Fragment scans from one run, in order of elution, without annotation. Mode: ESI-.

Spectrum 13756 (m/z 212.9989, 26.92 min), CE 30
strong (>30%): 168.9885
medium (5-30%): 118.8940 112.9844 166.9928 141.8934
weak (<5%): 196.9931 114.1231 80.9484 150.9520

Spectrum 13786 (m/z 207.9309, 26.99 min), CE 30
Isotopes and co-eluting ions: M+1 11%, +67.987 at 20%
strong (>30%): 103.9192 92.3811 124.4925 84.0581 132.9571 155.6359 52.2122 73.6425 70.1121 56.2578 63.6290

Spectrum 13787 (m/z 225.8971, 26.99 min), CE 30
strong (>30%): 177.9804 60.9035 140.1238 129.9042 62.0103 69.0203

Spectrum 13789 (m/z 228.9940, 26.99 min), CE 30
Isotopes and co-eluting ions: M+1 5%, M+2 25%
strong (>30%): 112.9845 182.9879
medium (5-30%): 68.9946
weak (<5%): 81.9320

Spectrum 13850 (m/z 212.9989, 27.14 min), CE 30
strong (>30%): 168.9885
medium (5-30%): 118.8943 166.9931 141.8934 112.9846 156.1835 142.9347

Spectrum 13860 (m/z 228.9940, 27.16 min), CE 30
strong (>30%): 112.9845 182.9878
medium (5-30%): 68.9947
weak (<5%): 158.9602 205.0149 196.8568 59.9830 222.9341 79.9038 155.8290

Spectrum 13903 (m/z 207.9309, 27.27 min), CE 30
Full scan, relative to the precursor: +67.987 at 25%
strong (>30%): 54.5775 65.6477 81.5940 167.5484 54.8537 108.6545 67.3398 58.1282 108.5022 136.3748 66.8260 183.5604 58.6574 171.9647 97.5992

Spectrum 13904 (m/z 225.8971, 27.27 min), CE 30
strong (>30%): 214.6610 76.2013 209.4337 123.6090 54.3194
medium (5-30%): 91.1033 72.2835 94.3296 56.4576 120.0211 64.4539 94.3449 127.9925

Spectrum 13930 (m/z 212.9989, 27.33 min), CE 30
strong (>30%): 168.9885
medium (5-30%): 118.8943 112.9846 166.9933 141.8936 118.9231 77.0318 56.9223 85.9680
weak (<5%): 196.1528 124.1092 62.0646

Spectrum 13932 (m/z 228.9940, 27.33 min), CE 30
strong (>30%): 112.9845 182.9880
medium (5-30%): 68.9946 132.9910
weak (<5%): 165.8434 159.0249 129.0610 61.0403 58.0465

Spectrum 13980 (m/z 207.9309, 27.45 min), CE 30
strong (>30%): 128.4982 71.3481 174.6571 124.3942 131.7810 109.3542 129.1372 58.4716 80.2373 87.5409

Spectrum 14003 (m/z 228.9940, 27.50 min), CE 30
strong (>30%): 112.9845 182.9880
medium (5-30%): 68.9946 132.9906 223.7487
weak (<5%): 91.8873

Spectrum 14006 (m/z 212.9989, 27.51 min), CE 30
strong (>30%): 168.9886
medium (5-30%): 141.8937 166.9932 118.8941 112.9846 118.9233
weak (<5%): 62.0048 93.8773 50.0413 126.8702 158.0923

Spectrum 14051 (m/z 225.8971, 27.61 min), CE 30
strong (>30%): 214.6558 214.6665 147.5037 214.5937 157.3479 105.2788 149.8575 50.7959 102.9365 214.5678 70.5261 58.5519

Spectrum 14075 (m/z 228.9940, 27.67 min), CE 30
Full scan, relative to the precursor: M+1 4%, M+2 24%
strong (>30%): 112.9844 182.9879
medium (5-30%): 68.9947
weak (<5%): 77.9911

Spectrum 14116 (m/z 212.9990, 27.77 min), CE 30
strong (>30%): 168.9885
medium (5-30%): 141.8934 166.9928 112.9845 118.8946 151.9515 185.9451 192.1272
weak (<5%): 156.0681 82.0670 59.9607 83.8798

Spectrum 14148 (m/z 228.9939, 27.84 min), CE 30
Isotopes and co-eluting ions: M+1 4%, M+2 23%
strong (>30%): 112.9845 182.9879
medium (5-30%): 132.9909 68.9946
weak (<5%): 206.0133 61.9467 57.9623 66.8875

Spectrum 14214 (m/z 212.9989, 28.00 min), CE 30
strong (>30%): 168.9885
medium (5-30%): 166.9927 112.9844 118.8942 141.8938
weak (<5%): 192.0455 135.0792

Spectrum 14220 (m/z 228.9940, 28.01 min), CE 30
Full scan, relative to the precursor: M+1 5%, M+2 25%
strong (>30%): 112.9845 182.9879
medium (5-30%): 68.9947 132.9908
weak (<5%): 92.9947 86.0813 77.9329

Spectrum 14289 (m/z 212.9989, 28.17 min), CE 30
strong (>30%): 168.9885
medium (5-30%): 166.9929 118.8942 141.8936
weak (<5%): 75.0325 51.0213

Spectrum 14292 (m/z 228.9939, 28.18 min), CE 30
strong (>30%): 112.9845 182.9879
medium (5-30%): 68.9947 132.9909
weak (<5%): 56.0331 133.9846

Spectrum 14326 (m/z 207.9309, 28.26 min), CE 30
strong (>30%): 62.6986 189.6655 188.6700 118.6459 100.0181 204.6303 51.9355 107.7883 78.5725 78.4867 79.3382 50.7147 122.9566

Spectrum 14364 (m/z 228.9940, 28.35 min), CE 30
strong (>30%): 112.9845 182.9879
medium (5-30%): 68.9946 132.9908
weak (<5%): 191.8348 191.7765 147.9890 135.8578 160.1645

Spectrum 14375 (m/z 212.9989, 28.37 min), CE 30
strong (>30%): 168.9887
medium (5-30%): 166.9928 112.9844 118.8940 113.0403

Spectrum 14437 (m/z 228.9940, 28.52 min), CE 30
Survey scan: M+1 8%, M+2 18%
strong (>30%): 112.9846 182.9881
medium (5-30%): 68.9947
weak (<5%): 99.9554 219.8903

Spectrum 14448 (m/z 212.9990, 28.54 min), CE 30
strong (>30%): 168.9886
medium (5-30%): 166.9927 141.8939 118.8941 118.9231 200.1507
weak (<5%): 66.0986

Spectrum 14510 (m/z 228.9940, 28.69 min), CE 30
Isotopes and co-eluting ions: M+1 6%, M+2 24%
strong (>30%): 112.9844 182.9879
medium (5-30%): 68.9946 132.9907
weak (<5%): 160.9748

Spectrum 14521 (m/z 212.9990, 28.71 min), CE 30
strong (>30%): 168.9886
medium (5-30%): 166.9929 112.9844 141.8935 118.8942
weak (<5%): 111.0886 171.0168 203.7767 182.1393 61.9126 74.8740

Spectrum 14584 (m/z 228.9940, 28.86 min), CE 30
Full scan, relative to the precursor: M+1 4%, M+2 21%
strong (>30%): 112.9845 182.9881
medium (5-30%): 68.9946 132.9907
weak (<5%): 132.9805 77.9464 220.1096 133.0362

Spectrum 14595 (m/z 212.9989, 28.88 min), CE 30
strong (>30%): 168.9885
medium (5-30%): 166.9929 141.8938 112.9845 118.9231 118.8938
weak (<5%): 174.1309 173.9788 58.9757 97.0897

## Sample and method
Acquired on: Thermo Q Exactive HF-X Orbitrap
Run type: pooled QC
Method: data-dependent MS2, negative mode
Sample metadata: chromatography: Reversed phase; Thermo Accucore C30 (150 x 2.1mm,2.6um); material: Hep3B Cells
Study: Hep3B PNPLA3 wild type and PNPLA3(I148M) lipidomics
